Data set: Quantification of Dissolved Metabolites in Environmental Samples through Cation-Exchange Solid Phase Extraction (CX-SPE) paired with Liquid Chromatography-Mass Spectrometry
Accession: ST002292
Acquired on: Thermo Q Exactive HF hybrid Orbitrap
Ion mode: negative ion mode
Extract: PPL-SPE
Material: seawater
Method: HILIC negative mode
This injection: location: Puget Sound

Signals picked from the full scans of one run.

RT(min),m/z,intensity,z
1.75,175.097,1.2e5,-
1.75,205.087,8.9e4,-
1.75,263.140,7.9e4,-
1.77,151.076,1.2e5,-
1.77,187.006,9.1e4,-
1.77,196.170,7.1e4,-
1.79,229.156,3.4e5,-
1.79,229.108,3.1e5,-
1.79,180.066,1.1e5,-
1.82,207.012,1.9e5,-
1.82,138.055,1.0e5,-
1.82,135.081,9.7e4,-
1.82,113.096,7.5e4,-
1.82,229.145,7.5e4,-
1.82,165.077,7.4e4,-
1.82,152.046,6.1e4,-
1.82,353.088,5.6e4,-
1.83,257.103,3.2e5,-
1.83,90.009,2.8e5,-
1.83,182.045,2.2e5,-
1.83,189.077,1.8e5,-
1.83,185.064,1.5e5,-
1.83,146.035,1.2e5,-
1.83,135.055,1.1e5,-
1.83,119.024,1.1e5,-
1.83,156.056,8.8e4,-
1.83,228.160,8.8e4,-
1.83,239.105,7.7e4,-
1.83,92.032,6.5e4,-
1.83,174.067,6.1e4,-
1.83,330.204,5.7e4,-
1.85,112.984,2.5e5,-
1.85,61.115,2.1e5,-
1.85,185.045,1.8e5,-
1.85,213.964,1.5e5,-
1.85,61.002,1.2e5,-
1.85,169.123,1.1e5,-
1.85,209.045,8.1e4,-
1.85,188.951,7.5e4,-
1.85,161.060,6.8e4,-
1.85,84.027,5.6e4,-
1.86,99.008,5.3e4,-
1.86,94.040,5.0e4,-
1.86,341.088,4.7e4,-
1.90,165.055,1.4e5,-
1.90,167.053,1.1e5,-
1.90,197.045,8.7e4,-
1.90,194.082,7.3e4,-
1.90,309.172,6.9e4,-
1.90,227.170,6.6e4,-
1.90,222.077,6.1e4,-
1.91,287.114,2.0e5,-
1.91,61.017,1.3e5,-
1.91,193.050,1.3e5,-
1.91,170.082,6.4e4,-
1.91,125.023,5.6e4,-
1.91,126.055,5.4e4,-
1.91,308.114,5.1e4,-
1.93,129.055,3.3e5,-
1.93,155.034,2.0e5,-
1.93,193.087,1.6e5,-
1.93,250.854,1.0e5,-
1.93,268.828,1.0e5,-
1.93,132.867,6.4e4,-
1.93,238.128,6.1e4,-
1.94,154.087,1.7e5,-
1.94,137.023,1.4e5,-
1.94,133.065,9.7e4,-
1.94,117.091,9.4e4,-
1.94,139.112,9.3e4,-
1.94,215.129,7.9e4,-
1.94,72.992,6.3e4,-
1.94,95.049,5.0e4,-
1.94,157.011,4.3e4,-
1.96,296.142,1.2e5,-
1.96,281.161,9.6e4,-
1.96,180.066,9.6e4,-
1.98,146.024,1.9e5,-
1.98,237.040,7.9e4,-
1.98,212.131,7.8e4,-
1.99,148.070,2.9e5,-
1.99,144.045,1.3e5,-
1.99,215.002,1.3e5,-
1.99,215.140,9.1e4,-
2.01,162.067,2.7e5,-
2.01,172.062,2.4e5,-
2.01,144.056,2.4e5,-
2.01,90.009,2.3e5,-
2.01,177.078,2.0e5,-
2.01,135.067,1.8e5,-
2.01,190.073,1.6e5,-
2.01,225.089,1.4e5,-
2.01,161.082,1.4e5,-
2.01,200.094,1.3e5,-
2.01,174.078,1.3e5,-
2.01,89.013,1.1e5,-
2.01,115.029,1.1e5,-
2.01,142.040,9.6e4,-
2.01,136.039,9.2e4,-
2.01,119.024,9.0e4,-
2.01,165.077,8.1e4,-
2.01,113.096,8.0e4,-
2.01,188.094,7.8e4,-
2.01,174.067,7.3e4,-
2.01,98.035,7.2e4,-
2.01,211.073,6.6e4,-
2.01,110.071,6.4e4,-
2.01,84.044,5.9e4,-
2.02,171.011,2.9e5,-
2.02,139.075,1.9e5,-
2.02,69.008,1.3e5,-
2.02,161.046,1.1e5,-
2.02,214.145,9.8e4,-
2.02,152.046,7.3e4,-
2.02,151.062,6.4e4,-
2.02,214.935,6.2e4,-
2.02,254.104,4.6e4,-
2.04,147.044,6.6e4,-
2.06,131.070,2.6e5,-
2.06,245.067,2.3e5,-
2.06,383.193,7.5e4,-
2.06,108.039,5.8e4,-
2.06,297.154,5.4e4,-
2.07,163.039,2.6e5,-
2.07,112.039,9.6e4,-
2.09,196.025,3.4e5,-
2.09,135.044,2.1e5,-
2.09,152.034,2.0e5,-
2.09,181.991,1.6e5,-
2.09,184.991,1.3e5,-
2.09,246.107,1.1e5,-
2.09,108.044,1.0e5,-
2.09,61.027,9.5e4,-
2.09,183.029,7.6e4,-
2.09,95.975,6.1e4,-
2.11,150.066,3.1e5,-
2.11,65.997,2.6e5,-
2.11,67.029,1.9e5,-
2.11,108.056,1.8e5,-
2.11,134.071,1.6e5,-
2.11,104.024,1.3e5,-
2.11,99.080,9.3e4,-
2.11,94.040,9.0e4,-
2.11,191.093,7.8e4,-
2.11,195.082,5.9e4,-
2.11,99.055,5.7e4,-
2.12,133.040,1.3e5,-
2.12,164.082,7.9e4,-
2.12,239.105,6.8e4,-
2.12,228.089,6.5e4,-
2.12,110.043,6.1e4,-
2.12,228.096,5.6e4,-
2.14,195.029,1.0e5,-
2.14,293.151,8.8e4,-
2.15,151.039,3.1e5,-
2.15,128.034,1.2e5,-
2.15,136.016,1.2e5,-
2.15,111.080,8.3e4,-
2.15,200.173,6.0e4,-
2.17,217.108,2.0e5,-
2.17,172.097,1.5e5,-
2.17,123.081,1.1e5,-
2.17,156.066,7.0e4,-
2.17,125.096,7.0e4,-
2.17,227.165,5.9e4,-
2.18,141.091,3.1e5,-
2.18,339.166,1.9e5,-
2.18,115.039,1.8e5,-
2.18,151.092,1.4e5,-
2.18,182.082,1.2e5,-
2.18,139.050,7.2e4,-
2.20,192.030,2.9e5,-
2.20,261.135,2.2e5,-
2.20,149.024,1.9e5,-
2.20,148.039,1.6e5,-
2.20,235.109,1.3e5,-
2.22,136.039,1.0e5,-
2.22,137.023,7.3e4,-
2.23,138.019,3.0e5,-
2.23,74.990,2.9e5,-
2.23,225.161,2.5e5,-
2.23,227.056,2.0e5,-
2.23,127.050,9.6e4,-
2.23,252.088,8.3e4,-
2.23,223.073,7.3e4,-
2.25,225.077,3.5e5,-
2.25,341.125,3.4e5,-
2.25,379.140,3.4e5,-
2.25,131.070,3.4e5,-
2.25,155.071,3.4e5,-
2.25,126.904,3.4e5,-
2.25,365.161,3.3e5,-
2.25,201.113,3.3e5,-
2.25,231.135,3.2e5,-
2.25,353.161,3.2e5,-
2.25,217.072,3.1e5,-
2.25,283.083,3.1e5,-
2.25,141.055,3.1e5,-
2.25,335.114,3.1e5,-
2.25,327.145,3.0e5,-
2.25,273.098,3.0e5,-
2.25,211.061,2.9e5,-
2.25,195.066,2.8e5,-
2.25,327.109,2.7e5,-
2.25,223.097,2.7e5,-
2.25,325.094,2.6e5,-
2.25,153.055,2.6e5,-
2.25,355.141,2.6e5,-
2.25,167.071,2.6e5,-
2.25,351.109,2.5e5,-
2.25,321.098,2.5e5,-
2.25,209.082,2.5e5,-
2.25,313.094,2.4e5,-
2.25,393.156,2.4e5,-
2.25,251.093,2.3e5,-
2.25,101.023,2.3e5,-
2.25,337.094,2.3e5,-
2.25,279.088,2.3e5,-
2.25,123.044,2.2e5,-
2.25,257.067,2.2e5,-
2.25,223.061,2.1e5,-
2.25,150.055,2.1e5,-
2.25,154.050,2.0e5,-
2.25,259.119,2.0e5,-
2.25,181.050,2.0e5,-
2.25,409.151,2.0e5,-
2.25,203.092,1.9e5,-
2.25,285.135,1.9e5,-
2.25,167.034,1.9e5,-
2.25,139.039,1.9e5,-
2.25,363.109,1.9e5,-
2.25,233.103,1.8e5,-
2.25,329.125,1.8e5,-
2.25,303.109,1.8e5,-
2.25,305.115,1.8e5,-
2.25,215.056,1.8e5,-
2.25,299.150,1.8e5,-
2.25,393.119,1.8e5,-
2.25,421.151,1.7e5,-
2.25,265.120,1.7e5,-
2.25,301.093,1.7e5,-
2.25,308.114,1.7e5,-
2.25,137.060,1.6e5,-
2.25,381.119,1.6e5,-
2.25,83.049,1.6e5,-
2.25,324.109,1.6e5,-
2.25,94.029,1.6e5,-
2.25,209.045,1.6e5,-
2.25,299.078,1.6e5,-
2.25,273.135,1.6e5,-
2.25,239.129,1.5e5,-
2.25,189.113,1.5e5,-
2.25,367.104,1.4e5,-
2.25,269.067,1.4e5,-
2.25,357.120,1.4e5,-
2.25,405.155,1.4e5,-
2.25,407.135,1.4e5,-
2.25,265.072,1.4e5,-
2.25,319.130,1.4e5,-
2.25,294.099,1.4e5,-
2.25,279.098,1.4e5,-
2.25,311.125,1.3e5,-
2.25,224.093,1.3e5,-
2.25,97.028,1.3e5,-
2.25,311.078,1.3e5,-
2.25,283.155,1.3e5,-
2.25,295.130,1.3e5,-
2.25,125.023,1.3e5,-
2.25,371.135,1.3e5,-
2.25,245.093,1.2e5,-
2.25,397.187,1.2e5,-
2.25,281.067,1.2e5,-
2.25,411.130,1.2e5,-
2.25,381.192,1.2e5,-
2.25,255.051,1.2e5,-
2.25,355.104,1.2e5,-
2.25,279.135,1.2e5,-
2.25,249.077,1.2e5,-
2.25,337.141,1.2e5,-
2.25,349.093,1.1e5,-
2.25,263.104,1.1e5,-
2.25,238.072,1.1e5,-
2.25,107.049,1.1e5,-
2.25,317.125,1.1e5,-
2.25,291.088,1.1e5,-
2.25,353.088,1.1e5,-
2.25,254.104,1.1e5,-
2.25,152.071,1.1e5,-
2.25,309.146,1.1e5,-
2.25,192.066,1.0e5,-
2.25,379.104,1.0e5,-
2.25,341.089,1.0e5,-
2.25,275.104,1.0e5,-
2.25,197.045,1.0e5,-
2.25,164.071,1.0e5,-
2.25,343.104,1.0e5,-
2.25,247.109,9.9e4,-
2.25,323.078,9.8e4,-
2.25,289.093,9.8e4,-
2.25,109.028,9.6e4,-
2.25,103.039,9.5e4,-
2.25,333.099,9.3e4,-
2.25,164.035,9.3e4,-
2.25,399.167,9.3e4,-
2.25,385.151,9.2e4,-
2.25,222.077,9.2e4,-
2.25,168.066,9.1e4,-
2.25,423.130,9.0e4,-
2.25,306.099,8.8e4,-
2.25,421.187,8.5e4,-
2.25,213.040,8.3e4,-
2.25,435.130,7.6e4,-
2.26,367.141,3.5e5,-
2.26,339.145,3.3e5,-
2.26,111.044,3.2e5,-
2.26,109.065,3.0e5,-
2.26,271.083,2.9e5,-
2.26,365.125,2.8e5,-
2.26,323.150,2.7e5,-
2.26,87.008,2.6e5,-
2.26,113.023,2.6e5,-
2.26,226.108,2.5e5,-
2.26,295.083,2.5e5,-
2.26,259.083,2.5e5,-
2.26,311.151,2.4e5,-
2.26,369.156,2.4e5,-
2.26,395.135,2.4e5,-
2.26,247.119,2.2e5,-
2.26,237.077,2.2e5,-
2.26,307.130,2.2e5,-
2.26,253.072,2.1e5,-
2.26,395.171,2.1e5,-
2.26,323.126,2.0e5,-
2.26,315.109,1.9e5,-
2.26,369.120,1.9e5,-
2.26,313.176,1.9e5,-
2.26,367.176,1.9e5,-
2.26,321.110,1.8e5,-
2.26,383.135,1.8e5,-
2.26,189.077,1.8e5,-
2.26,258.146,1.7e5,-
2.26,155.034,1.7e5,-
2.26,397.151,1.7e5,-
2.26,293.115,1.6e5,-
2.26,247.083,1.6e5,-
2.26,383.172,1.6e5,-
2.26,291.135,1.5e5,-
2.26,335.126,1.5e5,-
2.26,301.130,1.5e5,-
2.26,203.129,1.5e5,-
2.26,341.161,1.5e5,-
2.26,184.061,1.5e5,-
2.26,305.103,1.4e5,-
2.26,411.167,1.4e5,-
2.26,296.114,1.4e5,-
2.26,289.120,1.4e5,-
2.26,407.171,1.4e5,-
2.26,343.140,1.4e5,-
2.26,309.110,1.4e5,-
2.26,295.094,1.4e5,-
2.26,138.055,1.4e5,-
2.26,239.056,1.3e5,-
2.26,437.182,1.3e5,-
2.26,435.166,1.3e5,-
2.26,307.083,1.3e5,-
2.26,281.115,1.3e5,-
2.26,315.145,1.3e5,-
2.26,99.008,1.3e5,-
2.26,277.120,1.2e5,-
2.26,240.088,1.2e5,-
2.26,423.166,1.2e5,-
2.26,325.166,1.2e5,-
2.26,210.077,1.2e5,-
2.26,351.182,1.2e5,-
2.26,310.130,1.2e5,-
2.26,337.105,1.1e5,-
2.26,275.114,1.1e5,-
2.26,140.071,1.1e5,-
2.26,339.120,1.1e5,-
2.26,351.120,1.1e5,-
2.26,322.094,1.1e5,-
2.26,208.061,1.1e5,-
2.26,287.078,1.0e5,-
2.26,409.187,1.0e5,-
2.26,355.177,1.0e5,-
2.26,182.045,1.0e5,-
2.26,268.083,9.8e4,-
2.26,270.099,9.7e4,-
2.26,291.099,9.7e4,-
2.26,419.171,9.6e4,-
2.26,282.099,9.4e4,-
2.26,151.050,8.9e4,-
2.26,235.061,8.8e4,-
2.26,266.104,8.8e4,-
2.26,280.083,8.7e4,-
2.26,391.177,8.7e4,-
2.26,307.094,8.7e4,-
2.26,437.146,8.4e4,-
2.26,329.161,8.0e4,-
2.26,451.161,8.0e4,-
